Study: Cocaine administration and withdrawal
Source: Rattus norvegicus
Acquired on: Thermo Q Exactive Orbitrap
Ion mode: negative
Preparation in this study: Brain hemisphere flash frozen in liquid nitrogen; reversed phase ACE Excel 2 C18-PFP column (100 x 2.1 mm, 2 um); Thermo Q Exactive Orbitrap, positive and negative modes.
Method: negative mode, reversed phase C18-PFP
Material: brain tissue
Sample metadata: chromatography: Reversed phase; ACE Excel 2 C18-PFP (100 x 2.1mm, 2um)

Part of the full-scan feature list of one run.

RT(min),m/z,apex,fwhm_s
1.81,593.3,9.7e3,2
1.81,215.1,6.3e3,3
1.81,658.8,5.5e3,3
1.82,607.2,4.0e4,2
1.82,900.1,3.2e4,2
1.82,202.1,3.1e4,2
1.82,609.2,2.3e4,2
1.82,130.1,1.6e4,2
1.82,390.1,1.5e4,3
1.82,190.1,1.2e4,2
1.82,550.7,7.6e3,1
1.82,522.2,7.5e3,2
1.82,939.7,5.9e3,3
1.82,523.2,5.9e3,2
1.83,395.2,3.1e4,2
1.83,573.6,7.9e3,3
1.83,922.3,7.1e3,3
1.84,525.9,1.6e4,1
1.84,712.2,7.8e3,4
1.84,243.1,4.1e4,2
1.84,419.2,1.1e4,2
1.84,153.1,8.4e3,2
1.84,652.3,8.0e3,3
1.85,443.2,1.4e4,2
1.85,187.1,7.7e3,3
1.85,444.2,7.4e3,2
1.85,374.2,5.9e3,4
1.86,240.0,1.0e4,1
1.86,759.1,9.9e3,2
1.87,436.2,2.4e4,2
1.87,454.2,2.1e4,2
1.87,593.0,1.3e4,3
1.87,270.1,1.2e4,2
1.87,341.1,7.9e3,2
1.88,352.1,2.2e4,2
1.88,303.1,1.1e4,2
1.88,541.9,9.8e3,3
1.88,543.9,6.3e3,3
1.89,381.2,6.8e3,2
1.90,356.0,1.4e4,2
1.90,499.2,9.2e3,3
1.90,241.1,6.8e3,3
1.90,453.3,3.8e4,2
1.91,551.2,1.8e4,2
1.91,526.3,1.2e4,2
1.91,332.2,1.0e4,2
1.91,331.2,1.0e4,2
1.91,239.1,6.1e3,3
1.92,521.2,1.7e4,2
1.92,596.3,8.3e3,3
1.92,315.2,5.7e3,2
1.93,715.3,2.8e4,2
1.93,218.0,2.3e4,2
1.93,215.1,1.8e4,2
1.93,540.4,1.5e4,3
1.93,385.2,1.2e4,2
1.93,223.1,1.0e4,2
1.93,231.2,1.0e4,2
1.93,364.1,9.3e3,2
1.93,617.3,8.0e3,2
1.93,560.2,7.9e3,2
1.93,192.1,7.7e3,3
1.93,523.3,7.3e3,3
1.93,256.2,7.2e3,3
1.93,542.5,7.2e3,1
1.93,465.2,7.1e3,2
1.93,219.2,6.5e3,2
1.94,245.1,3.0e4,2
1.94,345.1,3.0e4,2
1.94,187.1,1.6e4,2
1.94,344.4,1.4e4,2
1.94,240.2,1.1e4,2
1.94,367.3,1.0e4,4
1.94,413.2,9.4e3,3
1.94,154.1,8.7e3,2
1.94,170.2,7.2e3,2
1.94,476.3,6.7e3,3
1.94,254.0,6.4e3,4
1.94,298.2,6.0e3,4
1.94,235.1,5.8e3,4
1.94,731.3,5.5e3,1
1.94,563.3,9.8e3,4
1.94,556.3,8.0e3,5
1.94,210.0,7.8e3,3
1.94,744.1,6.3e3,3
1.94,558.2,6.2e3,4
1.95,369.2,3.7e4,3
1.95,259.1,8.3e3,4
1.95,359.3,7.4e3,4
1.95,375.2,7.4e3,2
1.95,326.1,6.9e3,3
1.95,691.3,6.7e3,3
1.95,337.1,6.5e3,2
1.95,564.2,6.2e3,3
1.95,524.4,6.1e3,3
1.95,940.1,6.0e3,4
1.95,843.2,5.7e3,7
1.95,603.1,5.6e3,5
1.96,328.3,2.7e4,2
1.96,293.2,2.2e4,2
1.96,322.2,2.0e4,2
1.96,536.1,1.2e4,2
1.96,308.2,9.7e3,3
1.96,418.1,9.1e3,2
1.96,314.2,8.5e3,4
1.96,438.3,8.1e3,1
1.96,605.1,6.9e3,4
1.96,556.1,6.2e3,3
1.96,721.2,6.0e3,2
1.96,888.0,5.7e3,4
1.96,516.3,3.2e4,2
1.96,351.2,2.1e4,2
1.96,147.1,1.7e4,2
1.96,518.2,1.6e4,2
1.96,459.1,1.4e4,3
1.96,862.0,1.2e4,2
1.96,205.0,1.2e4,2
1.96,737.1,1.1e4,1
1.96,355.1,1.1e4,2
1.96,264.1,1.1e4,2
1.96,356.1,1.0e4,3
1.96,675.2,1.0e4,2
1.96,598.2,8.9e3,2
1.96,335.2,8.8e3,2
1.96,272.2,8.7e3,4
1.96,349.2,7.4e3,2
1.96,246.2,6.0e3,4
1.97,358.2,1.8e4,2
1.97,388.2,1.1e4,3
1.97,606.2,8.1e3,3
1.97,279.2,7.6e3,3
1.97,389.1,6.5e3,3
1.97,741.0,5.6e3,2
1.98,178.1,2.1e4,2
1.98,387.1,1.2e4,2
1.98,653.0,9.8e3,1
1.98,445.1,6.2e3,2
1.98,557.2,5.6e3,4
1.99,489.1,1.7e4,2
1.99,430.2,7.0e3,3
1.99,285.1,7.0e3,3
1.99,409.2,5.9e3,4
2.00,304.1,3.7e4,2
2.00,266.0,2.7e4,2
2.00,134.0,1.3e4,2
2.00,361.1,6.6e3,2
2.00,533.2,5.6e3,6
2.00,283.2,8.0e3,4
2.00,488.3,7.4e3,3
2.00,776.0,6.7e3,2
2.00,300.2,6.3e3,2
2.01,681.3,1.1e4,4
2.01,651.5,8.8e3,2
2.01,716.5,6.8e3,3
2.01,410.2,5.7e3,3
2.02,694.6,2.6e4,2
2.02,194.2,2.6e4,2
2.02,477.3,1.1e4,2
2.02,725.1,1.1e4,2
2.02,267.2,7.2e3,4
2.03,592.2,7.8e3,3
2.03,402.2,6.9e3,3
2.03,961.4,6.2e3,3
2.03,256.2,5.9e3,2
2.03,251.1,1.0e4,2
2.03,331.3,6.0e3,2
2.03,609.2,5.6e3,4
2.04,313.1,2.6e4,2
2.04,680.3,2.4e4,3
2.04,590.3,1.1e4,4
2.05,178.1,1.4e4,2
2.05,311.1,1.3e4,1
2.05,312.2,8.4e3,2
2.06,810.3,2.6e4,3
2.06,175.1,1.0e4,2
2.06,174.1,8.9e3,2
2.07,411.2,2.2e4,2
2.07,173.0,2.2e4,2
2.07,728.5,1.1e4,2
2.07,930.2,7.3e3,3
2.07,430.2,6.5e3,2
2.07,754.1,1.8e4,2
2.07,494.0,1.6e4,3
2.07,540.3,1.5e4,2
2.07,179.0,8.4e3,2
2.07,493.3,6.7e3,4
2.08,616.2,7.3e3,2
2.09,680.2,3.0e4,2
2.09,315.1,2.8e4,2
2.09,182.0,2.2e4,2
2.09,502.3,7.3e3,3
2.09,571.1,5.8e3,3
2.10,549.2,2.3e4,2
2.10,129.0,1.2e4,3
2.10,309.1,7.0e3,2
2.10,310.2,6.6e3,4
2.10,395.2,1.3e4,2
2.10,488.3,9.4e3,3
2.10,434.2,8.9e3,2
2.10,765.9,8.4e3,3
